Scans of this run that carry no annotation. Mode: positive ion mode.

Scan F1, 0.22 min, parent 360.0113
     peak_mz    Abund [%]
-------------------------
     114.894           10
     164.929          100
     170.939           21
     180.902           70
     186.913           26
     196.877           22
     202.887           18
     228.895           13
     272.887           11
     304.835           18

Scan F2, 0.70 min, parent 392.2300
     peak_mz    Abund [%]
-------------------------
     137.058            6
     152.082           11
     182.094            5
     204.107            5
     234.087            8
     262.111            4
     278.110            5
     306.146          100
     307.149           16
     392.230           57

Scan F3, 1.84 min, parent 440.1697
     peak_mz    Abund [%]
-------------------------
     164.082            6
     184.070            4
     200.067           39
     210.087            4
     228.098          100
     229.102           15
     440.170           61

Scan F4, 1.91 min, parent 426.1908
     peak_mz    Abund [%]
-------------------------
     152.083            5
     170.095            4
     186.088           21
     187.089            4
     196.108            8
     214.119          100
     215.123            9
     426.192           39

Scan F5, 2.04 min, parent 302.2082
     peak_mz    Abund [%]
-------------------------
      86.097           62
      89.061          100
     133.087           94
     136.077           35
     137.084           41
     157.134           40
     168.047           77

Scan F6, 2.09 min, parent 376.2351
     peak_mz    Abund [%]
-------------------------
     137.058            6
     140.082            4
     153.091            7
     154.101            8
     181.119            8
     182.125            4
     262.118           13
     290.152          100
     291.153           11
     376.236           34

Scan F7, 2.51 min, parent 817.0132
     peak_mz    Abund [%]
-------------------------
     221.019           10
     223.015            3
     238.985           10
     240.983            5
     419.004          100
     420.008           15
     421.001           89
     422.004           12
     423.000           20

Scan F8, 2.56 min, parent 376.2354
     peak_mz    Abund [%]
-------------------------
     152.082            9
     156.077            4
     170.093            6
     178.098            7
     188.108            7
     218.093            9
     262.119            6
     290.151          100
     291.154           16
     376.235           54

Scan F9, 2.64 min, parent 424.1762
     peak_mz    Abund [%]
-------------------------
     166.098            7
     184.072           47
     185.075            4
     212.104          100
     213.107           12
     424.176           44

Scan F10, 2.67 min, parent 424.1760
     peak_mz    Abund [%]
-------------------------
      83.061            3
     166.098            8
     184.073           51
     185.075            4
     212.104          100
     213.107           11
     424.176           41

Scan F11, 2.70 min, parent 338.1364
     peak_mz    Abund [%]
-------------------------
     120.082           28
     129.104           11
     137.060            9
     138.067           36
     210.089            9
     248.104          100
     249.107           16
     260.104           46
     261.105            9
     266.113           10

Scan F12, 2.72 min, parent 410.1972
     peak_mz    Abund [%]
-------------------------
      83.061            4
     154.098            5
     170.093           38
     171.095            4
     198.125          100
     199.127           11
     410.197           35

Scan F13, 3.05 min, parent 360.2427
     peak_mz    Abund [%]
-------------------------
      83.062            5
     140.083            4
     154.099            8
     180.115            9
     181.122            4
     246.126           27
     247.129            4
     274.158          100
     275.161           16
     360.242           40

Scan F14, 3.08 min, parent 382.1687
     peak_mz    Abund [%]
-------------------------
     129.104            6
     142.062            6
     158.057           62
     168.079           17
     186.089          100
     187.090            6
     187.147            5
     197.086            5
     295.134            9
     382.167           51

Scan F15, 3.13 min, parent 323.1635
     peak_mz    Abund [%]
-------------------------
      96.082            3
     124.077           23
     136.077           39
     164.072          100
     165.076            9
     182.083           14

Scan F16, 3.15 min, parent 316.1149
     peak_mz    Abund [%]
-------------------------
     108.082            8
     134.049            8
     136.077           76
     137.084           41
     149.072           69
     168.050          100
     169.054           11
     268.111            8
     283.135           20
     316.113           13

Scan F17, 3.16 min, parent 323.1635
     peak_mz    Abund [%]
-------------------------
     124.077           28
     136.077           43
     137.081            4
     164.072          100
     165.075            9
     182.082           10

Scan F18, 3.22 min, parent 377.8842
     peak_mz    Abund [%]
-------------------------
      70.067           11
      86.098           24
     113.072            8
     120.082          100
     141.103           11
     156.104           22
     183.121            8
     187.146           15
     201.127           63
     303.182           10

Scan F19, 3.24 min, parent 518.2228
     peak_mz    Abund [%]
-------------------------
     152.084            6
     154.099            3
     170.095            4
     204.105            3
     234.091            5
     278.118            4
     288.138            4
     306.149          100
     307.152           18
     518.222           61

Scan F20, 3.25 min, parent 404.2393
     peak_mz    Abund [%]
-------------------------
      72.083            8
      84.082           13
     120.082           57
     126.056           19
     129.104          100
     144.067           51
     189.090           26
     221.131            8
     228.172           16
     327.245           10

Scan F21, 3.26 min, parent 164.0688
     peak_mz    Abund [%]
-------------------------
      89.040           18
     110.040           36
     115.055           18
     117.045           51
     122.039           54
     123.047          100
     125.018           17
     129.047           59
     130.054           55
     152.063           26

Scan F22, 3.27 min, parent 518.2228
     peak_mz    Abund [%]
-------------------------
     129.104            5
     152.084            7
     154.099            3
     225.083            3
     234.091            6
     278.118            5
     288.137            4
     306.149          100
     307.153           18
     518.222           58

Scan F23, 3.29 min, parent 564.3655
     peak_mz    Abund [%]
-------------------------
      87.045            5
      89.061           59
     131.072            5
     133.088          100
     134.091            7
     175.098            5
     177.115           39
     221.142            9
     547.339           17
     548.341            5

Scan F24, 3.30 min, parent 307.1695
     peak_mz    Abund [%]
-------------------------
     122.061            4
     124.078            7
     136.077           51
     137.080            5
     138.093           37
     152.073            9
     164.073          100
     165.077            9
     182.083            5
     259.139           11

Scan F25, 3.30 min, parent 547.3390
     peak_mz    Abund [%]
-------------------------
      84.082           10
      89.061           81
      90.064            9
     120.083           12
     129.104           17
     133.088          100
     134.089            7
     136.078           24
     177.114           30
     215.143           10

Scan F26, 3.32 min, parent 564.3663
     peak_mz    Abund [%]
-------------------------
      87.046            8
      89.061           71
      90.065            6
     103.041            5
     131.072            5
     133.088          100
     134.091            9
     177.114           39
     221.142            8
     547.338           15

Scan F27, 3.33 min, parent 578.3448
     peak_mz    Abund [%]
-------------------------
      89.061           41
     103.040          100
     131.072           13
     133.088           67
     147.067           18
     175.099           11
     177.114           28
     191.094           14
     525.296           19
     561.318           11

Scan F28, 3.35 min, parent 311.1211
     peak_mz    Abund [%]
-------------------------
     117.074           26
     138.068           24
     148.088           51
     149.097           49
     150.069           29
     184.971           26
     199.996           44
     242.030          100
     244.029           30
     259.141           40

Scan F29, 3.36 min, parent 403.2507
     peak_mz    Abund [%]
-------------------------
      86.098            6
     120.081            4
     159.094            6
     180.115            4
     246.127           20
     274.159          100
     275.162           17
     360.244           74
     361.247           14
     386.186            5

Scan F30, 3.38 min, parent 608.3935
     peak_mz    Abund [%]
-------------------------
      89.061           44
     131.072            6
     133.088          100
     134.091            9
     175.099            7
     177.115           45
     221.142           12
     591.365           21
     592.368            7
     608.391            6

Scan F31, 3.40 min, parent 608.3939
     peak_mz    Abund [%]
-------------------------
      87.046            6
      89.061           66
     131.073            5
     133.088          100
     134.091            6
     175.099            5
     177.115           39
     221.141            9
     591.367           19
     608.394            5

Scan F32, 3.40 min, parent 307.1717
     peak_mz    Abund [%]
-------------------------
     122.062            4
     124.078            7
     126.093            6
     136.078           53
     137.081            5
     138.094           41
     152.072           10
     164.073          100
     165.077            6
     182.084            4

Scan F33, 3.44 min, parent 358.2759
     peak_mz    Abund [%]
-------------------------
      86.099          100
      89.062           22
      99.047           22
     120.083           44
     177.111           18
     199.183           49
     303.147           27
     305.161           32
     331.176           22
     347.175           19

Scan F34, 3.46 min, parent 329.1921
     peak_mz    Abund [%]
-------------------------
      73.028           15
      84.083           26
      89.062           91
      90.065           13
     133.088          100
     134.093           15
     144.082           32
     177.066           14
     177.115           48
     245.118           14

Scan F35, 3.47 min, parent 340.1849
     peak_mz    Abund [%]
-------------------------
      89.062          100
     110.075           15
     133.086           54
     136.076           22
     153.109           15
     165.076           21
     177.116           30
     233.071           23
     337.677           18
     340.184           52

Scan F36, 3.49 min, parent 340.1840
     peak_mz    Abund [%]
-------------------------
      84.082          100
      89.060           43
     129.105           48
     138.096           44
     145.020           53
     165.049           48
     189.048           40
     201.127           52
     323.120           41

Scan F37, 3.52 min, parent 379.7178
     peak_mz    Abund [%]
-------------------------
      87.045           50
      89.062           70
      99.046           49
     120.083          100
     183.154           43
     305.163           45
     331.177           43
     347.174           51
     349.192           38
     375.204           36

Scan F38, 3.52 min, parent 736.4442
     peak_mz    Abund [%]
-------------------------
      89.062           49
     110.073           36
     120.083           78
     133.089          100
     155.073           27
     177.115           42
     200.144           69
     244.097           27
     719.416           41
     736.441           26

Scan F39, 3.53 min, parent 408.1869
     peak_mz    Abund [%]
-------------------------
     120.083           13
     129.104            7
     184.076           56
     212.107          100
     213.109           12
     283.103           40
     284.108            7
     297.116            8
     325.115           10
     408.188           45

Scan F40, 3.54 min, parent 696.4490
     peak_mz    Abund [%]
-------------------------
      89.061           56
     131.072            8
     133.088          100
     134.092            8
     175.100            7
     177.116           46
     221.142            9
     679.420           20
     680.425            8
     696.449           14

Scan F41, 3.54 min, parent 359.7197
     peak_mz    Abund [%]
-------------------------
      73.030           13
      86.099           21
      89.062          100
     102.070           10
     133.089           84
     144.079           11
     177.115           44
     189.046           12
     233.073           14
     274.158           10

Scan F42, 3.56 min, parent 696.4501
     peak_mz    Abund [%]
-------------------------
      87.046            8
      89.062           90
     131.073            9
     133.088          100
     134.091            9
     175.100           10
     177.115           48
     221.142            8
     679.418           20
     696.447           15

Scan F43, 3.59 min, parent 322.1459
     peak_mz    Abund [%]
-------------------------
     121.067            9
     138.069           46
     210.091            7
     232.113          100
     233.116           12
     244.112           40
     245.116            5
     250.123           26
     262.124            5
     286.123            7

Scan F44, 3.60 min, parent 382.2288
     peak_mz    Abund [%]
-------------------------
      89.062          100
      90.066           11
     133.089           96
     134.092           18
     144.081           13
     177.115           52
     221.143           16
     233.078           16
     260.132           19
     277.101           15

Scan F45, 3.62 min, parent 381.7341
     peak_mz    Abund [%]
-------------------------
      73.029            8
      89.062          100
      90.065            7
     102.070           11
     124.081            8
     129.104            8
     133.088           68
     144.080           14
     177.115           28
     359.190            8

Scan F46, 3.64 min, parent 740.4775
     peak_mz    Abund [%]
-------------------------
      89.062           41
     110.074            8
     120.083           10
     129.105           14
     133.089          100
     177.115           46
     221.142           15
     723.455           28
     724.447            8
     740.476           20

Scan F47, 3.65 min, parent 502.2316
     peak_mz    Abund [%]
-------------------------
      83.062            3
     140.084            3
     153.093            4
     154.101            7
     180.116            6
     181.124            9
     262.124           18
     290.156          100
     291.159           17
     502.231           47

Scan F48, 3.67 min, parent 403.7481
     peak_mz    Abund [%]
-------------------------
      73.031            8
      80.057            8
      89.062          100
     102.070           12
     124.084            6
     133.089           80
     134.092            7
     144.080           12
     177.116           34
     221.143            9

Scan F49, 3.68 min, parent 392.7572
     peak_mz    Abund [%]
-------------------------
      73.031           17
      80.056            9
      87.046           14
      89.062          100
     102.071           14
     120.084           31
     124.084            9
     131.073            9
     133.089           83
     177.116           26

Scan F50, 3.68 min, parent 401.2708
     peak_mz    Abund [%]
-------------------------
      80.056           10
      87.045            5
      89.062          100
     102.070           10
     103.040            6
     124.083            9
     133.089           76
     144.081            8
     177.116           41
     233.079            6

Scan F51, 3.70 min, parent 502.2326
     peak_mz    Abund [%]
-------------------------
      99.057            3
     156.080            4
     170.096            5
     196.113            5
     262.125           17
     290.156          100
     291.159           17
     376.243            7
     502.232           47

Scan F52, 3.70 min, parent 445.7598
     peak_mz    Abund [%]
-------------------------
      87.045           40
      89.061          100
      99.047           45
     133.089           67
     261.134           33
     305.164           35
     347.175           38
     391.200           43
     435.233           33
     437.243           36

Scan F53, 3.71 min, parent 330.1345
     peak_mz    Abund [%]
-------------------------
     120.083           38
     136.079           27
     149.074           40
     150.095           38
     151.102           11
     182.068          100
     183.073           11
     257.112           15
     259.128           10
     297.152           14

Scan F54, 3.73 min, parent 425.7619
     peak_mz    Abund [%]
-------------------------
      80.056           10
      87.047            8
      89.062          100
     102.070           18
     124.083           14
     133.089           92
     134.093            8
     144.080           16
     177.116           39
     221.143           12

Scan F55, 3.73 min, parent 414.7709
     peak_mz    Abund [%]
-------------------------
      73.031           14
      80.057           15
      87.046            9
      89.062           97
     102.070           23
     124.082           14
     133.088          100
     155.102            6
     177.116           33
     413.130           10

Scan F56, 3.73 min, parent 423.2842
     peak_mz    Abund [%]
-------------------------
      80.057            9
      87.046            8
      89.062           82
     102.070           15
     120.083            9
     124.084            8
     133.089          100
     144.080           11
     177.116           47
     221.141            9

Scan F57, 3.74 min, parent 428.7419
     peak_mz    Abund [%]
-------------------------
      86.100           12
      89.062           53
     103.041           18
     120.084           51
     133.089           54
     144.080           14
     147.070            7
     177.116           31
     221.146           11
     428.742          100

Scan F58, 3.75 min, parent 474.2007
     peak_mz    Abund [%]
-------------------------
     140.049           11
     142.064            8
     164.074           17
     168.081           35
     176.074           22
     234.093           14
     262.124          100
     263.128           14
     311.135           11
     474.201           76

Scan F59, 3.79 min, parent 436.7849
     peak_mz    Abund [%]
-------------------------
      73.030            8
      80.056           14
      87.047            8
      89.062          100
     102.070           25
     124.084           17
     133.089           92
     144.081            9
     177.116           32
     221.145            7

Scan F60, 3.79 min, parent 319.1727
     peak_mz    Abund [%]
-------------------------
     106.067            8
     134.064           20
     135.070            8
     136.079            6
     148.079          100
     149.084           13
     166.091           72
     176.074           23
     194.086           52
     259.149            5

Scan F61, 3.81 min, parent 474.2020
     peak_mz    Abund [%]
-------------------------
     142.065            9
     168.081           30
     180.070           16
     192.070           11
     209.090            9
     250.089           14
     278.121           95
     279.124           13
     472.267          100
     474.202           68

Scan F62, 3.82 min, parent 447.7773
     peak_mz    Abund [%]
-------------------------
      80.056           11
      84.083           10
      87.046            7
      89.062           65
     102.070           14
     120.084           16
     124.085           14
     129.107            7
     133.089          100
     177.117           14

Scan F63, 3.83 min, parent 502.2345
     peak_mz    Abund [%]
-------------------------
     152.086            6
     170.097            4
     178.102            4
     188.112            5
     218.098            7
     262.126            5
     272.147            3
     290.158          100
     291.161           17
     502.234           56

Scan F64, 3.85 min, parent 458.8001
     peak_mz    Abund [%]
-------------------------
      73.031           15
      87.046           11
      89.062           96
      90.065           10
     102.071           19
     124.084           18
     133.089          100
     144.082           11
     177.117           46
     414.312           46

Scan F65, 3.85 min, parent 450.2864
     peak_mz    Abund [%]
-------------------------
      86.099           14
      89.062           23
     102.071            9
     120.084          100
     121.085            7
     124.085            5
     133.090           15
     143.122           28
     177.117            5
     279.178           14

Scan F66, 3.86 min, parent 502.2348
     peak_mz    Abund [%]
-------------------------
     152.086            7
     170.097            4
     178.102            5
     188.112            6
     218.098            8
     262.126            6
     290.158          100
     291.161           17
     306.153            5
     502.234           52

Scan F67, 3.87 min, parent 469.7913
     peak_mz    Abund [%]
-------------------------
      89.062           27
     102.070           11
     124.083            9
     133.090           39
     177.116           15
     285.167           22
     343.173           14
     344.182          100
     345.186           23
     468.261            8

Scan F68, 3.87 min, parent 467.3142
     peak_mz    Abund [%]
-------------------------
      89.062           17
     110.074           11
     133.090           21
     156.081           15
     271.150            6
     285.167           16
     286.175            6
     343.174           17
     344.182          100
     345.187           24

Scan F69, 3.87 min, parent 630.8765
     peak_mz    Abund [%]
-------------------------
      87.047           17
      89.062           60
     133.090          100
     177.116           31
     261.138           19
     305.167           18
     349.193           20
     393.219           31
     437.247           30
     481.274           26

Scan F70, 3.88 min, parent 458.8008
     peak_mz    Abund [%]
-------------------------
      89.064            7
     133.091            3
     142.942            4
     144.082            4
     396.302            7
     414.311          100
     415.316           30
     416.315            3

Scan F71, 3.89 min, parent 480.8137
     peak_mz    Abund [%]
-------------------------
      73.031            6
      80.057           14
      87.046            8
      89.062          100
     102.070           24
     124.084            9
     133.090           79
     134.092            7
     155.104            7
     177.118           30

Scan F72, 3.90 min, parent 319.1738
     peak_mz    Abund [%]
-------------------------
     124.078            8
     134.064           18
     136.079            7
     148.080          100
     149.084           10
     166.090           61
     167.094            7
     176.075           22
     194.087           56
     229.139            8

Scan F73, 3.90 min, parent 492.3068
     peak_mz    Abund [%]
-------------------------
      80.057           10
      87.046           11
      89.062           82
     102.070           15
     124.083           13
     133.089          100
     144.081           20
     155.105           10
     166.094            9
     177.117           47

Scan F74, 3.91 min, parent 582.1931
     peak_mz    Abund [%]
-------------------------
     244.115           13
     272.147          100
     273.150           18
     290.158           16
     484.223          100
     485.226           31
     486.222           33
     487.223            8
     502.234           23
     504.233            8

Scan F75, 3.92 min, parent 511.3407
     peak_mz    Abund [%]
-------------------------
      89.062           61
     102.070           11
     124.084           14
     133.090          100
     144.081           20
     146.098            7
     155.103            9
     166.094           12
     177.117           53
     221.144           15

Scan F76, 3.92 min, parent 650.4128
     peak_mz    Abund [%]
-------------------------
      87.046           14
      89.062           56
     133.089          100
     177.117           24
     305.167           14
     349.192           18
     393.219           24
     437.246           24
     481.272           22
     525.304           14

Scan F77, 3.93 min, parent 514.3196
     peak_mz    Abund [%]
-------------------------
      87.047            9
      89.062           72
     102.070           14
     124.084           13
     133.089          100
     134.092            8
     144.081           26
     166.094           11
     177.117           55
     221.144           13

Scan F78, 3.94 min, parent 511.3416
     peak_mz    Abund [%]
-------------------------
      87.046            8
      89.062           83
     102.071           17
     124.084           13
     133.090          100
     144.081           23
     155.103            8
     166.095            8
     177.117           41
     221.144           12

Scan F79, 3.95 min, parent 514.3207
     peak_mz    Abund [%]
-------------------------
      89.063           88
     102.071           18
     124.084           14
     133.090          100
     144.080           27
     166.095           13
     177.117           55
     221.143           12
     396.338           14
     494.306           19

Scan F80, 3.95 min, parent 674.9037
     peak_mz    Abund [%]
-------------------------
      87.047           15
      89.062           63
     133.089          100
     177.117           36
     305.166           16
     349.194           17
     393.222           18
     437.247           22
     481.276           21
     525.302           14

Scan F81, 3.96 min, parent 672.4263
     peak_mz    Abund [%]
-------------------------
      87.047           21
      89.062           62
     133.089          100
     177.117           40
     349.193           20
     393.219           23
     437.248           28
     481.277           29
     525.299           22
     569.331           18

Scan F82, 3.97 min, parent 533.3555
     peak_mz    Abund [%]
-------------------------
      87.047            9
      89.062           74
     102.070           16
     124.084           13
     133.090          100
     144.082           24
     155.103            9
     166.095           10
     177.117           51
     221.145           14

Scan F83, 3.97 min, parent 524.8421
     peak_mz    Abund [%]
-------------------------
      87.046           10
      89.063           78
     102.071           21
     124.084           13
     133.090          100
     144.081            9
     155.104            8
     177.118           49
     221.145           10
     523.288           10

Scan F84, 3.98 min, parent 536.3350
     peak_mz    Abund [%]
-------------------------
      87.047            8
      89.062           72
     102.071           15
     124.084           12
     133.090          100
     144.081           22
     155.103           10
     166.095           14
     177.117           47
     221.146           13

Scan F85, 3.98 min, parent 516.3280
     peak_mz    Abund [%]
-------------------------
      73.030           12
      80.056           17
      87.047           20
      89.062           88
     102.071           39
     120.083           12
     124.084           33
     133.090          100
     177.117           34
     397.337            9

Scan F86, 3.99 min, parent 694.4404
     peak_mz    Abund [%]
-------------------------
      87.047           15
      89.062           65
     133.089          100
     177.116           37
     305.166           14
     349.193           17
     393.220           20
     437.248           25
     481.274           26
     525.304           23

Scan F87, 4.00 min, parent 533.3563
     peak_mz    Abund [%]
-------------------------
      87.047           12
      89.063           88
     102.071           19
     103.041           15
     124.084           16
     133.090          100
     144.081           18
     155.103            9
     177.118           48
     221.146           14

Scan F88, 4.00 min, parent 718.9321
     peak_mz    Abund [%]
-------------------------
      89.063           53
     133.090          100
     177.118           40
     305.166           13
     393.221           14
     437.247           19
     481.273           14
     525.303           15
     553.326           18
     682.372           26

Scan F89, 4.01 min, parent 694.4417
     peak_mz    Abund [%]
-------------------------
      87.046           18
      89.062           72
     133.089          100
     177.117           34
     215.146           23
     437.246           20
     444.225           17
     481.273           21
     525.299           17
     569.331           18

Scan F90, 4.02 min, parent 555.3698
     peak_mz    Abund [%]
-------------------------
      87.047           10
      89.062           64
     102.071           14
     124.084           12
     133.090          100
     144.081           21
     155.103            8
     166.095           12
     177.117           50
     221.145           16

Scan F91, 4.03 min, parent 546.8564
     peak_mz    Abund [%]
-------------------------
      87.047           11
      89.062           69
     102.071           22
     124.084           19
     133.090          100
     134.093            7
     144.081            9
     155.103           12
     177.117           38
     545.303            8

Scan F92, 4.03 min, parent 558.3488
     peak_mz    Abund [%]
-------------------------
      80.057            9
      87.047            9
      89.063           82
     102.071           13
     124.084           15
     133.090          100
     144.081           24
     166.095           13
     177.118           50
     221.144           13

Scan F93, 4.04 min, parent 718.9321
     peak_mz    Abund [%]
-------------------------
      86.100           18
      89.063           49
     111.048           13
     133.089          100
     177.116           41
     341.241           16
     525.303           15
     553.329           32
     682.368           45
     683.374           17

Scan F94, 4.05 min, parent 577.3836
     peak_mz    Abund [%]
-------------------------
      89.063           69
     102.071           11
     124.085           11
     133.090          100
     134.093            6
     144.081           22
     155.103           11
     166.095           12
     177.117           47
     221.145           13

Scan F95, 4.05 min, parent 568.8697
     peak_mz    Abund [%]
-------------------------
      87.047           11
      89.063           68
     102.071           18
     124.084           13
     133.090          100
     144.081            9
     155.103           12
     177.117           39
     221.145           11
     567.313           13

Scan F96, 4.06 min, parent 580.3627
     peak_mz    Abund [%]
-------------------------
      89.062           64
     102.071           13
     124.085           14
     133.090          100
     134.094            8
     144.081           25
     155.104           10
     166.095           13
     177.117           49
     221.145           14

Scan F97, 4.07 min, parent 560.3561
     peak_mz    Abund [%]
-------------------------
      80.057           20
      87.046           10
      89.063           69
      90.066           12
     102.070           19
     120.084           24
     124.084           29
     133.090          100
     177.117           25
     263.146           17

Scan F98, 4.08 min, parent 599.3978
     peak_mz    Abund [%]
-------------------------
      87.047            7
      89.063           57
     102.071           12
     124.084           13
     133.090          100
     144.081           23
     155.103           13
     166.095           16
     177.118           56
     221.145           17

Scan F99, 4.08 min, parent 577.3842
     peak_mz    Abund [%]
-------------------------
      80.058           11
      87.047           14
      89.063           70
     102.071           12
     103.043           13
     124.085           23
     133.090          100
     144.081           20
     177.118           50
     221.146           13

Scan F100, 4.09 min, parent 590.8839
     peak_mz    Abund [%]
-------------------------
      89.063            7
     133.090           10
     177.117            4
     343.176          100
     344.182           40
     345.185            6
     466.248            8
     467.254            7
     468.262            7
     469.270            4

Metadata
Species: Homo sapiens
Acquired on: maXis
Preparation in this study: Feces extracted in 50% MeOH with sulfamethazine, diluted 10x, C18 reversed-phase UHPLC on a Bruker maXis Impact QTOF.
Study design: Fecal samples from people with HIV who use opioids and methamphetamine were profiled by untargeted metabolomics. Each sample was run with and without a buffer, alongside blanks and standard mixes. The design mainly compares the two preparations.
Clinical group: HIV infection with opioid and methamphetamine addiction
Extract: 50% methanol
Material: feces
Treatment: with buffer
Method: C18 RP-UHPLC, Bruker maXis Impact
Data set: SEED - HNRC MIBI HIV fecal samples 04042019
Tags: CMI, SEED, HIV, fecal, Human
Accession: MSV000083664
